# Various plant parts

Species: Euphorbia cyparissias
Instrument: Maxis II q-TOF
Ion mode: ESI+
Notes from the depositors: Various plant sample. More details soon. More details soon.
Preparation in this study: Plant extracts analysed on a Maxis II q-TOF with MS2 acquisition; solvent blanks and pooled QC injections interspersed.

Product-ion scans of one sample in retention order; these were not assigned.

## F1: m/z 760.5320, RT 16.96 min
# M/Z;RA
311.1543;100
293.1435;52
329.1637;23
427.2343;20
283.1633;19
511.3256;18
265.1485;18
153.0881;12
312.1565;11
409.2262;10
294.1458;8
171.0763;8
237.1207;7
193.0813;7

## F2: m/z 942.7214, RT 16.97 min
# M/Z;RA
491.3582;100
95.0831;70
519.3871;61
109.0979;55
587.4493;53
571.4572;42
147.1130;41
251.1927;41
507.3517;40
81.0682;40
135.1133;39
121.0970;30
559.4185;30
257.1677;30

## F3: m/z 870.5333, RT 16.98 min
# M/Z;RA
731.4524;100
295.1607;91
313.1694;62
355.1803;44
415.1980;33
373.1891;28
732.4518;28
267.1653;24
337.1696;19
277.1505;19
285.1762;18
611.4125;17
671.4333;14
239.2299;12

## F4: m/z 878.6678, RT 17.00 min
# M/Z;RA
575.4123;100
559.4186;33
251.1928;28
827.6104;18
576.4172;17
560.4272;7
507.3549;6
828.6174;5
843.6066;5
109.0977;4

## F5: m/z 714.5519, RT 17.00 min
# M/Z;RA
411.2978;100
547.4522;50
407.2672;29
441.3577;27
423.2617;27
563.4480;18
109.0970;18
99.0418;16
548.4613;13
88.0731;12
203.1722;11
412.3024;11
95.0819;11
223.1615;11

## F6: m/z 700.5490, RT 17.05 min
# M/Z;RA
225.1416;100
135.0770;48
191.1368;27
173.1273;17
133.0976;17
441.3592;9
149.0927;8
226.1444;8
93.0673;5
107.0832;5
131.0813;4

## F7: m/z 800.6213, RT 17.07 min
# M/Z;RA
463.3636;100
411.2981;96
155.1385;64
479.3597;59
715.5652;51
251.1910;41
95.0823;40
491.3542;39
559.4147;37
229.1761;36
543.4268;28
121.0966;27
441.3639;25
507.3566;25

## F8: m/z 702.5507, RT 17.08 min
# M/Z;RA
341.2939;100
267.1515;50
401.2384;16
226.1430;16
533.4030;14
193.1165;12
342.2979;12
199.1280;11
209.1101;11
225.1417;11
133.0967;9
131.0819;8
95.0826;7
107.0831;7

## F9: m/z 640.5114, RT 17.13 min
# M/Z;RA
313.2635;100
507.3892;69
467.3584;32
243.1517;18
508.3913;14
109.0974;11
314.2667;11
95.0821;10
441.3596;10
283.1828;9
295.1838;9
239.2296;9
241.1360;8
481.3746;8

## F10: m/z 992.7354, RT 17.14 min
# M/Z;RA
261.2119;100
277.2068;58
135.1126;55
95.0825;55
93.0678;48
121.0980;47
149.1287;45
529.3759;45
107.0838;40
147.1126;40
81.0678;39
133.0966;38
109.0985;37
259.1983;34

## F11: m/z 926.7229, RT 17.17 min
# M/Z;RA
491.3578;100
519.3903;77
95.0828;45
587.4504;43
571.4525;36
81.0681;34
235.1980;33
109.0982;33
771.5890;31
559.4186;30
505.3701;29
543.4266;26
492.3650;25
135.1131;25

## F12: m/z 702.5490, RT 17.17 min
# M/Z;RA
341.2950;100
267.1504;65
533.4047;32
193.1165;20
401.2394;14
342.2972;13
267.2621;7
534.4061;6
81.0686;6
211.1254;5
83.0833;5
175.1057;5
551.4149;5
268.1549;5

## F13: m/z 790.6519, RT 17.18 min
# M/Z;RA
441.3590;100
407.3537;45
325.2765;33
191.1741;29
343.2899;23
299.2645;22
301.2786;21
442.3604;19
189.1586;13
109.0977;11
217.1874;11
149.1278;10
137.1288;9
203.1735;8

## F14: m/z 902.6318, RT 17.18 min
# M/Z;RA
311.1546;100
329.1634;74
293.1432;68
265.1512;27
312.1587;17
283.1589;16
237.1194;16
193.0798;15
171.0777;13
275.1339;12
455.2651;12
330.1684;11
409.2219;10
155.1021;10

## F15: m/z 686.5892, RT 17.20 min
# M/Z;RA
652.5670;100
634.5599;34
211.1268;21
653.5689;20
278.2379;15
512.4119;13
635.5583;9
279.2215;7
356.3400;6
261.2135;5
296.2490;5
193.1160;5
95.0858;4
652.6417;4

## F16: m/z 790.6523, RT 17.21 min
# M/Z;RA
441.3577;100
407.3558;44
325.2782;27
191.1731;23
299.2643;23
343.2889;20
301.2792;18
442.3595;17
189.1595;10
203.1758;8
109.0967;8
383.3205;8
175.1413;7
177.1591;7

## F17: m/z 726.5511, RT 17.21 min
# M/Z;RA
181.1171;100
255.1522;41
273.1603;41
336.1317;39
392.1956;25
511.3827;22
313.2649;21
251.1554;17
393.1974;12
111.0392;11
318.1264;10
337.1334;9
290.1324;8
277.1700;8

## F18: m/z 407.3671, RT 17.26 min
# M/Z;RA
189.1591;100
203.1725;65
177.1583;53
217.1873;43
137.1289;36
95.0827;31
257.2182;30
109.0970;29
191.1738;29
215.1729;25
149.1287;22
229.1893;22
147.1135;20
163.1425;20

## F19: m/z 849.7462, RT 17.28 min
# M/Z;RA
425.3652;100
407.3545;60
177.1581;25
426.3680;20
203.1732;12
189.1580;11
408.3573;11
191.1738;10
195.1689;10
217.1889;6
257.2186;5
231.2037;4

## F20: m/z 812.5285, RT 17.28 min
# M/Z;RA
297.1755;100
673.4449;49
315.1859;46
357.1949;32
279.1654;20
269.1826;20
339.1854;15
417.2146;14
674.4495;13
298.1792;11
287.1916;11
375.2044;7
251.1697;7
241.1509;7

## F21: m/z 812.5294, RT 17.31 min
# M/Z;RA
297.1761;100
673.4476;69
315.1858;52
357.1953;33
339.1852;21
279.1662;20
269.1819;19
674.4501;19
417.2147;19
287.1912;14
795.4797;11
298.1784;11
375.2055;8
311.1898;8

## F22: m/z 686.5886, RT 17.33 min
# M/Z;RA
652.5662;100
634.5573;38
653.5726;30
209.1472;21
512.4168;14
210.1504;13
278.2393;11
635.5564;8
261.2140;6
279.2244;6
356.3407;6
498.4023;5
296.2496;5
95.0830;4

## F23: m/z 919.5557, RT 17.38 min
# M/Z;RA
622.2597;100
536.2217;54
411.3517;51
393.3429;23
575.2456;19
591.2512;14
535.2114;14
593.2318;14
623.2457;14
395.3607;12
902.5579;11
651.2621;10
115.0740;9
133.0944;9

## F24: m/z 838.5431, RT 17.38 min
# M/Z;RA
297.1759;100
315.1842;54
269.1822;32
357.1953;32
699.4546;30
561.4092;28
579.4216;26
279.1645;23
417.2106;17
621.4360;16
339.1847;16
700.4594;13
639.4426;12
298.1736;11

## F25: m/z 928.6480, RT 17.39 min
# M/Z;RA
311.1538;100
329.1646;60
293.1433;60
265.1497;25
283.1617;23
193.0798;18
279.2221;15
237.1201;15
312.1566;11
483.2918;11
213.1204;11
223.1049;10
409.2241;10
171.0767;9

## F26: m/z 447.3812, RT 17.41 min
# M/Z;RA
411.3487;100
393.3405;63
412.3528;25
429.3580;19
394.3432;14
383.3540;9
430.3591;8
173.1251;8
201.1577;8
159.1090;7
95.0820;6
157.0948;6
111.1127;6
175.1080;5

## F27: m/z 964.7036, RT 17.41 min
# M/Z;RA
467.3581;100
119.0808;61
95.0831;60
259.1961;57
109.0984;55
121.0986;54
131.0831;52
93.0679;51
275.1906;49
147.1143;47
313.2652;46
81.0687;46
273.1748;46
133.0976;38

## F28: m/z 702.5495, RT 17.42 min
# M/Z;RA
341.2934;100
495.3880;89
139.1069;34
227.1566;22
229.1374;20
227.1191;16
155.1020;15
153.0875;14
109.0992;14
401.2399;14
342.2958;12
135.0759;12
496.3939;10
209.1453;8

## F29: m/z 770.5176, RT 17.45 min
# M/Z;RA
693.4504;100
297.1760;79
315.1844;55
105.0306;50
694.4513;25
269.1799;23
287.1915;21
419.2102;18
437.2186;17
279.1637;14
175.1399;10
173.1273;8
409.2242;8
298.1770;8

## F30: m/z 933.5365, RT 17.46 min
# M/Z;RA
605.2223;100
606.2343;22
691.2623;11
545.2026;11
605.2869;7
119.0823;5
95.0474;4
607.2253;4

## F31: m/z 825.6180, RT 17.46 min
# M/Z;RA
352.1648;100
334.1537;47
464.2867;27
353.1684;11
636.4333;10
335.1597;6
524.3039;5
465.2873;5
316.1419;4
288.1492;4

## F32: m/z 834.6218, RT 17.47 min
# M/Z;RA
147.0398;100
799.5618;29
781.5562;22
175.1409;15
800.5581;9
782.5563;8
593.3998;6
201.1573;5
148.0435;5

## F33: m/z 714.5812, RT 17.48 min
# M/Z;RA
88.0738;100
441.3602;18
205.1870;11
223.1621;8
135.1121;6
161.1277;6
119.0827;5
439.3383;5
203.1690;5
239.1558;5

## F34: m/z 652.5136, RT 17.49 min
# M/Z;RA
277.1703;100
617.4586;93
341.2946;91
351.2051;46
259.1972;32
618.4632;21
333.2330;19
137.0546;16
277.2058;15
147.1126;15
241.1866;14
278.1760;10
249.1760;9
133.0971;9

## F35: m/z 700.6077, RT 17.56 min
# M/Z;RA
666.5825;100
526.4280;96
648.5717;71
667.5886;37
527.4292;22
649.5800;21
156.0978;21
508.4182;18
225.1449;16
261.2144;15
138.0889;14
370.3542;13
88.0725;12
109.0937;10

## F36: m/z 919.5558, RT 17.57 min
# M/Z;RA
591.2388;100
677.2777;38
592.2466;19
659.2580;15
531.2165;12
109.1003;8
607.2338;8
609.2532;8
95.0843;5

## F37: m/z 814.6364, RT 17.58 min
# M/Z;RA
511.3821;100
313.2652;37
309.2314;34
493.3709;29
507.3511;27
547.4529;26
437.2741;19
512.3826;18
745.5704;16
495.3901;14
693.5104;13
95.0807;8
181.1198;7
239.2273;7

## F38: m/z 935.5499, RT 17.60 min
# M/Z;RA
607.2343;100
638.2547;34
575.2454;33
552.2228;26
608.2323;19
637.2454;16
918.5128;13
549.2518;12
639.2546;12
283.1528;12
553.2206;11
565.2280;11
551.2095;10
577.2227;10

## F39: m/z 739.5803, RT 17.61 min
# M/Z;RA
308.1392;100
326.1493;29
438.2704;25
550.3904;16
309.1436;8
290.1281;6
420.2592;5
662.5134;5
439.2754;5
262.1357;4

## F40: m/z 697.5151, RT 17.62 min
# M/Z;RA
369.3316;100
279.2253;86
313.2656;66
261.2153;65
325.2800;64
335.2426;58
407.3511;55
95.0831;54
177.1564;47
227.1266;47
147.1113;47
223.1573;47
408.3595;46
109.0957;46

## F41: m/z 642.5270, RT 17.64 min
# M/Z;RA
313.2639;100
243.1506;80
481.3727;30
467.3590;14
257.1661;11
169.1167;9
187.1270;8
314.2648;8
211.0536;8
81.0665;7
123.1132;7
482.3771;7
95.0819;7
201.1432;6

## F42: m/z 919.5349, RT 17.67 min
# M/Z;RA
591.2078;100
919.5234;87
531.1866;21
592.2057;18
648.2764;9
481.3847;7
606.2700;7
495.3862;6
109.1006;5
257.1671;5
622.2651;5
605.2207;5
275.1944;5
233.1741;4

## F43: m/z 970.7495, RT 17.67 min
# M/Z;RA
95.0839;100
147.1122;81
519.3862;77
109.0970;74
491.3546;54
123.1112;53
505.3748;52
135.1131;49
165.1234;40
83.0849;37
133.0964;35
109.0623;33
137.1291;32
93.0661;32

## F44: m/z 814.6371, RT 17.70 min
# M/Z;RA
255.1515;100
511.3832;89
745.5764;26
547.4523;24
507.3498;20
693.5118;20
523.3469;16
512.3864;16
217.1366;12
437.2775;11
563.4430;10
256.1544;6
235.1966;6
761.5713;5

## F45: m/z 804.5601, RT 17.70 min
# M/Z;RA
671.4324;100
285.1765;96
295.1589;55
355.1789;43
395.3542;37
313.1706;35
411.3477;28
672.4319;21
415.1968;20
267.1658;12
412.3464;12
327.1844;11
345.1931;10
286.1805;10

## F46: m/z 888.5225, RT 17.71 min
# M/Z;RA
297.1750;100
749.4404;98
105.0305;58
279.1656;43
315.1852;38
750.4420;33
269.1812;28
339.1832;24
357.1932;22
401.1979;15
251.1719;13
419.2062;11
525.3779;11
298.1782;10

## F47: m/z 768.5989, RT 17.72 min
# M/Z;RA
465.3429;100
461.3097;22
466.3443;16
477.3059;11
407.3528;8
441.3568;8
313.2616;5
123.1117;5
547.4516;5
235.1986;5
125.0924;5
135.1126;5
95.0819;4
161.1266;4

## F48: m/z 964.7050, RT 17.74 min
# M/Z;RA
313.2622;100
259.1967;90
159.1116;71
507.3849;57
95.0820;56
133.0967;54
119.0809;52
275.1904;51
81.0672;50
107.0815;46
145.0969;44
571.4568;41
105.0671;41
131.0820;40

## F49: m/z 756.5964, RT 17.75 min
# M/Z;RA
453.3425;100
449.3132;23
465.3070;20
547.4564;18
454.3462;17
563.4469;14
95.0830;9
251.1917;5
450.3190;5
235.1984;4
239.2269;4

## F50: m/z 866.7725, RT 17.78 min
# M/Z;RA
425.3641;100
407.3538;19
426.3663;18
442.3899;18
177.1580;6
203.1739;4

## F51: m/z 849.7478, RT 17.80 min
# M/Z;RA
425.3662;100
407.3546;22
426.3673;17
299.2634;7
163.1433;6
231.2030;6
177.1585;5
408.3575;5

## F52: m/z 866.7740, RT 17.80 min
# M/Z;RA
425.3651;100
426.3670;17
442.3895;16
407.3538;15
163.1431;4
177.1575;4

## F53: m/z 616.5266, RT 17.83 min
# M/Z;RA
581.4718;100
313.2620;39
563.4634;34
582.4751;23
381.3044;23
177.1574;20
199.1410;14
175.1421;12
395.3542;11
205.1523;11
95.0841;11
187.1433;10
161.1260;9
363.2874;8

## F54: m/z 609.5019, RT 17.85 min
# M/Z;RA
165.0850;100
591.4781;89
313.2643;79
183.1322;55
353.2578;53
251.2265;47
609.5091;30
423.3461;29
181.1160;27
95.0843;19
169.1535;17
123.1108;15
279.2213;13
427.3418;13

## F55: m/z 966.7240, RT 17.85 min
# M/Z;RA
109.0975;100
313.2579;96
261.2100;88
467.3625;78
95.0830;73
91.0526;72
137.0923;72
119.0837;68
93.0665;68
107.0820;66
573.4741;59
131.0805;56
277.2042;49
163.1422;48

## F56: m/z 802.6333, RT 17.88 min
# M/Z;RA
441.3579;100
495.3852;76
465.3768;49
313.2623;40
499.3840;39
395.2652;36
309.2331;29
481.3760;24
509.4016;23
109.0979;23
203.1722;21
95.0829;21
239.2311;20
451.3628;20

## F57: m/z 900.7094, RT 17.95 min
# M/Z;RA
495.3879;100
547.4525;91
493.3723;64
563.4450;48
489.3407;45
313.2610;45
85.0615;39
745.5743;33
135.1121;30
251.1913;28
579.4412;21
505.3324;21
109.0972;20
249.1758;19

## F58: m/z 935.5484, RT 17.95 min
# M/Z;RA
607.2367;100
693.2654;23
901.5144;12
608.2273;10
694.2697;10
159.1148;6
625.2051;6
81.0671;5
580.2505;5
547.2092;5
109.0966;5
692.2587;5
575.1928;5
917.5040;5

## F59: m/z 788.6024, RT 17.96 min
# M/Z;RA
395.3532;100
411.3498;78
393.3389;19
396.3596;17
412.3546;15
394.3432;8
317.2720;7
145.0947;6
299.2595;5
149.1259;5
147.1117;5
395.3987;5
119.0832;5
295.2285;5

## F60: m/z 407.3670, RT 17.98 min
# M/Z;RA
163.1429;100
203.1723;50
177.1577;45
109.0971;31
229.1864;24
201.1566;18
217.1876;17
231.2016;17
161.1269;16
269.2172;15
191.1735;15
189.1580;14
121.0973;14
215.1724;13
